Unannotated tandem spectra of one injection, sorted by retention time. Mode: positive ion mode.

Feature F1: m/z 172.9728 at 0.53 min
DOMINANT, over 33%: [149.9363; 146.9570; 128.9452; 123.9374; 84.9500]
INTERMEDIATE, 8 to 33%: [172.9767; 170.9895; 169.9828; 167.9665; 149.9572; 148.9676; 144.0770; 143.9205; 131.9389; 131.9277; 125.9582; 120.0172; 118.9373; 117.9269; 105.9285; 104.9540; 102.9661; 90.9391; 89.9299]
MINOR, up to 8%: [148.9513; 107.9423]

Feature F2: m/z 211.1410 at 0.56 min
DOMINANT, over 33%: [211.1407]
INTERMEDIATE, 8 to 33%: [154.0711; 139.1263]
MINOR, up to 8%: [198.9395; 183.1498; 182.9814; 149.9344; 146.9579; 143.9850; 128.9441; 127.0843; 114.0855; 102.9624; 98.0536; 86.0870; 84.9489]

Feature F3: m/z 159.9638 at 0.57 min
DOMINANT, over 33%: [159.9629]
INTERMEDIATE, 8 to 33%: [151.9624; 148.9551; 141.9496; 141.9125; 140.9794; 136.9431; 135.0589; 130.9600; 125.0597; 120.0432; 119.0174; 114.9417; 113.9565; 112.9545; 99.9412; 90.9408; 85.0344; 84.9538]
MINOR, up to 8%: [132.9586; 89.9297]

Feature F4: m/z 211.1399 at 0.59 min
DOMINANT, over 33%: [211.1396]
INTERMEDIATE, 8 to 33%: [138.1310; 114.0873]
MINOR, up to 8%: [201.9870; 188.9897; 186.9851; 185.0213; 183.1481; 167.9638; 154.0636; 153.0606; 143.9957; 118.0238; 113.0621; 108.9515; 102.9644; 98.0552; 87.9472; 86.0876; 84.9517]

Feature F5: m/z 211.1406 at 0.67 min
DOMINANT, over 33%: [211.1408]
INTERMEDIATE, 8 to 33%: [155.1512; 154.0672; 86.0875]
MINOR, up to 8%: [205.9965; 195.0285; 183.1451; 183.1325; 181.9942; 181.9411; 163.9430; 161.9933; 143.9908; 138.1222; 138.0889; 138.0430; 137.0500; 128.9426; 114.0765; 99.0538; 97.0519; 84.9525; 74.9390]

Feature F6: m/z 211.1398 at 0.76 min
DOMINANT, over 33%: [211.1391]
INTERMEDIATE, 8 to 33%: [86.0886]
MINOR, up to 8%: [209.1656; 203.9149; 186.9332; 184.1484; 183.1447; 172.9569; 171.1034; 170.9582; 164.9358; 155.9686; 155.1639; 154.0677; 153.0473; 149.0563; 143.9864; 138.1189; 127.0790; 125.9830; 119.0657; 110.0532; 109.0794; 98.0472; 84.9503]

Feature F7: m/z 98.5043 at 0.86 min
DOMINANT, over 33%: [86.9959]
INTERMEDIATE, 8 to 33%: [96.0005; 77.9882]
MINOR, up to 8%: [90.9378]

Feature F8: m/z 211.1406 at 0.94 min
DOMINANT, over 33%: [211.1397]
INTERMEDIATE, 8 to 33%: [183.1474; 86.0873]
MINOR, up to 8%: [204.9647; 195.1073; 194.1122; 185.0027; 184.1456; 164.1013; 155.1423; 154.0667; 151.0684; 149.0332; 138.1232; 129.9255; 128.9403; 125.9801; 118.9943; 114.0460; 90.8946; 84.9494; 83.0123]

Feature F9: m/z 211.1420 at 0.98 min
DOMINANT, over 33%: [211.1399]
INTERMEDIATE, 8 to 33%: [154.0699; 86.0898]
MINOR, up to 8%: [204.9482; 203.9360; 192.0968; 183.1438; 168.1354; 166.0000; 162.0007; 153.0620; 150.9326; 149.9343; 143.9947; 139.0712; 131.9258; 114.0823; 98.0522; 98.0425; 88.9225]

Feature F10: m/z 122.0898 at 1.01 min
DOMINANT, over 33%: [105.0626]
INTERMEDIATE, 8 to 33%: [122.0905; 106.0649; 79.0454]

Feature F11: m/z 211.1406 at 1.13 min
DOMINANT, over 33%: [211.1405]
INTERMEDIATE, 8 to 33%: [208.9755; 184.9805; 173.9312; 155.1478; 154.0690; 98.0516; 86.0907]
MINOR, up to 8%: [203.9302; 195.9800; 185.0204; 183.1385; 163.9343; 156.9670; 155.0815; 155.0665; 149.9379; 138.1216; 125.9779; 114.0862; 93.0606; 87.0930]

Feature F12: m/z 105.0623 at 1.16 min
DOMINANT, over 33%: [105.0630]
INTERMEDIATE, 8 to 33%: [103.0449; 79.0449]
MINOR, up to 8%: [96.9986]

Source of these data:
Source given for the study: Homo sapiens
Instrument: maXis
This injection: method: C18 reverse phase, positive ESI, maXis Impact HD; material: culture supernatant; setting: aerobic; extract: SPE, 100% methanol elution; medium: tryptic soy broth; strain: Enterococcus faecalis TUSoD Ef11
Title: HMP cultures full set
Tags: bacteria, cultures, gut
